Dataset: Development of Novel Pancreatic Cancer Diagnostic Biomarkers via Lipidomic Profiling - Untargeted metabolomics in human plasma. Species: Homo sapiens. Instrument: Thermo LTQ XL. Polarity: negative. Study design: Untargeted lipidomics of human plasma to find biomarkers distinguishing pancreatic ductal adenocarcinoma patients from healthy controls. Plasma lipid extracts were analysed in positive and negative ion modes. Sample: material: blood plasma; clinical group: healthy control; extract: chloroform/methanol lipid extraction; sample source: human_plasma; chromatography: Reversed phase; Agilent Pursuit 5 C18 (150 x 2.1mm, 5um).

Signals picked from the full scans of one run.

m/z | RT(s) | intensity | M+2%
152.9 | 149 | 9.6e4 | -
150.9 | 149 | 9.1e4 | -
92.9 | 150 | 1.1e5 | -
173.1 | 153 | 8.6e4 | -
293.2 | 160 | 3.3e6 | -
329.2 | 160 | 7.5e5 | -
351.1 | 160 | 3.1e5 | -
331.1 | 160 | 2.4e5 | -
361.2 | 161 | 2.2e5 | -
236.1 | 161 | 1.5e5 | -
221.2 | 161 | 9.8e4 | -
353.1 | 161 | 9.6e4 | -
191.1 | 163 | 4.1e5 | -
239.1 | 163 | 2.7e5 | -
213.0 | 166 | 8.0e4 | -
150.9 | 166 | 6.5e4 | -
141.0 | 166 | 7.2e4 | -
119.9 | 172 | 4.9e4 | -
390.2 | 172 | 5.3e4 | -
169.0 | 172 | 4.8e4 | -
241.0 | 172 | 4.8e4 | -
175.0 | 173 | 2.2e5 | -
170.9 | 173 | 7.9e4 | -
187.1 | 177 | 8.1e4 | -
329.2 | 177 | 5.7e4 | -
159.0 | 181 | 5.8e4 | -
161.0 | 185 | 4.6e4 | -
311.2 | 188 | 4.6e4 | -
169.0 | 189 | 4.2e4 | -
181.0 | 191 | 1.5e5 | -
113.0 | 196 | 8.3e5 | -
265.1 | 196 | 2.4e5 | -
249.0 | 196 | 8.8e4 | -
297.2 | 198 | 5.4e5 | -
201.1 | 198 | 8.1e4 | -
233.2 | 200 | 1.1e5 | -
215.2 | 206 | 9.2e4 | -
277.1 | 206 | 6.9e4 | -
239.2 | 208 | 5.8e4 | -
311.2 | 211 | 1.7e6 | 4
379.2 | 211 | 1.1e5 | -
369.1 | 211 | 7.3e4 | -
239.1 | 215 | 5.5e5 | -
391.3 | 223 | 5.5e6 | 3
427.3 | 223 | 1.4e6 | 30
459.3 | 223 | 2.7e5 | -
454.3 | 223 | 1.8e5 | -
449.3 | 223 | 1.5e5 | -
325.2 | 226 | 2.3e6 | 4
293.2 | 226 | 2.0e5 | -
229.2 | 226 | 1.2e5 | -
215.2 | 228 | 6.0e4 | -
241.2 | 229 | 9.5e4 | -
250.1 | 231 | 7.1e5 | -
339.2 | 236 | 2.2e6 | 4
323.2 | 236 | 2.7e5 | -
313.1 | 236 | 2.2e5 | -
407.2 | 236 | 1.0e5 | -
315.1 | 236 | 7.8e4 | -
277.2 | 236 | 7.6e4 | -
417.2 | 245 | 8.5e4 | -
243.2 | 245 | 1.6e5 | -
181.0 | 245 | 1.0e5 | -
257.2 | 246 | 1.9e5 | -
512.3 | 248 | 6.8e4 | -
321.2 | 249 | 5.7e4 | -
473.3 | 251 | 8.0e5 | -
269.2 | 253 | 7.7e4 | -
378.2 | 255 | 5.4e4 | -
538.3 | 255 | 1.0e5 | -
249.1 | 257 | 1.3e5 | -
249.1 | 260 | 3.3e5 | -
524.3 | 262 | 9.2e4 | -
215.2 | 262 | 6.6e4 | -
588.3 | 263 | 1.7e5 | -
500.3 | 263 | 9.7e4 | -
311.3 | 263 | 7.3e4 | -
283.2 | 263 | 6.5e4 | -
159.1 | 263 | 6.4e4 | -
285.2 | 264 | 2.9e5 | -
173.1 | 264 | 1.6e5 | -
201.1 | 264 | 8.9e4 | -
295.2 | 264 | 8.2e4 | -
564.3 | 265 | 7.1e5 | -
476.3 | 265 | 1.3e5 | -
554.3 | 265 | 6.5e4 | -
379.2 | 269 | 8.8e4 | -
369.2 | 269 | 6.6e4 | -
299.3 | 270 | 2.7e5 | -
313.3 | 270 | 1.8e5 | -
181.0 | 272 | 5.3e4 | -
341.3 | 274 | 5.4e4 | -
540.3 | 277 | 2.4e6 | 5
452.3 | 277 | 8.3e4 | -
530.3 | 278 | 1.3e5 | -
339.2 | 280 | 6.9e5 | -
145.1 | 281 | 6.1e4 | -
297.2 | 282 | 1.5e5 | -
313.3 | 283 | 2.6e5 | -
215.2 | 283 | 7.1e4 | -
187.1 | 283 | 9.8e4 | -
353.3 | 283 | 6.2e4 | -
566.3 | 284 | 3.7e5 | -
301.2 | 284 | 6.9e4 | -
271.2 | 286 | 5.2e5 | -
314.3 | 287 | 5.9e4 | -
465.3 | 288 | 8.8e4 | -
187.1 | 291 | 7.2e4 | -
103.0 | 291 | 5.8e4 | -
479.4 | 294 | 1.3e5 | -
181.0 | 294 | 8.7e4 | -
249.0 | 294 | 5.6e4 | -
327.2 | 297 | 7.1e5 | -
363.2 | 297 | 2.4e5 | -
659.5 | 297 | 1.3e5 | -
395.2 | 297 | 1.1e5 | -
391.3 | 297 | 6.3e4 | -
303.2 | 300 | 2.6e5 | -
341.3 | 301 | 1.8e5 | -
465.3 | 302 | 8.4e5 | -
349.3 | 303 | 1.1e6 | -
351.3 | 303 | 3.3e5 | -
359.3 | 303 | 3.5e5 | -
391.3 | 303 | 1.2e5 | -
493.4 | 303 | 9.5e4 | -
279.2 | 305 | 5.7e5 | -
315.2 | 305 | 1.2e5 | -
327.3 | 305 | 3.1e5 | -
313.3 | 305 | 3.0e5 | -
325.3 | 305 | 9.1e4 | -
329.2 | 306 | 1.0e5 | -
187.1 | 307 | 8.5e4 | -
568.4 | 308 | 4.2e5 | -
243.2 | 309 | 7.1e4 | -
250.1 | 309 | 5.8e4 | -
187.1 | 310 | 8.2e4 | -
201.1 | 310 | 7.6e4 | -
229.2 | 311 | 8.7e4 | -
215.2 | 311 | 6.4e4 | -
173.1 | 312 | 1.2e5 | -
479.3 | 314 | 8.6e4 | -
369.3 | 317 | 1.2e5 | -
103.0 | 317 | 5.3e4 | -
363.3 | 318 | 1.1e5 | -
113.0 | 320 | 6.5e5 | -
327.3 | 320 | 3.3e5 | -
313.3 | 320 | 1.8e5 | -
181.0 | 320 | 1.3e5 | -
367.3 | 320 | 1.1e5 | -
297.2 | 320 | 1.0e5 | -
249.0 | 320 | 9.9e4 | -
441.2 | 320 | 9.1e4 | -
271.2 | 320 | 9.0e4 | -
255.2 | 321 | 3.7e5 | -
355.3 | 325 | 3.9e5 | -
369.3 | 325 | 3.3e5 | -
317.2 | 325 | 1.5e5 | -
353.3 | 325 | 1.4e5 | -
331.3 | 325 | 1.3e5 | -
493.3 | 325 | 1.1e5 | -
281.2 | 325 | 1.8e6 | -
341.3 | 325 | 4.1e5 | -
327.3 | 325 | 3.4e5 | -
383.3 | 325 | 2.1e5 | -
381.3 | 325 | 1.2e5 | -
425.4 | 325 | 9.0e4 | -
397.4 | 326 | 1.6e5 | -
395.3 | 326 | 9.8e4 | -
297.2 | 326 | 9.5e4 | -
249.0 | 327 | 9.0e4 | -
285.2 | 327 | 6.9e4 | -
334.3 | 328 | 1.2e5 | -
393.3 | 329 | 1.9e5 | -
229.2 | 331 | 7.2e4 | -
271.2 | 331 | 5.4e4 | -
201.1 | 331 | 5.3e4 | -
187.1 | 332 | 5.4e4 | -
564.3 | 332 | 3.1e5 | -
346.2 | 332 | 3.1e5 | -
103.0 | 332 | 5.5e4 | -
377.3 | 334 | 1.6e6 | -
379.3 | 334 | 5.0e5 | -
387.3 | 334 | 2.9e5 | -
404.3 | 334 | 1.8e5 | -
215.1 | 340 | 3.9e4 | -
250.1 | 342 | 4.4e4 | -
187.1 | 346 | 6.3e4 | -
201.1 | 346 | 5.7e4 | -
215.1 | 346 | 4.8e4 | -
173.1 | 347 | 8.9e4 | -
229.2 | 347 | 6.5e4 | -
243.2 | 347 | 5.8e4 | -
215.2 | 350 | 4.0e4 | -
319.2 | 356 | 7.1e4 | -
283.3 | 356 | 2.4e5 | -
329.3 | 356 | 5.4e4 | -
395.4 | 357 | 4.1e4 | -
397.4 | 358 | 1.2e5 | -
411.4 | 358 | 1.0e5 | -
425.4 | 358 | 5.4e4 | -
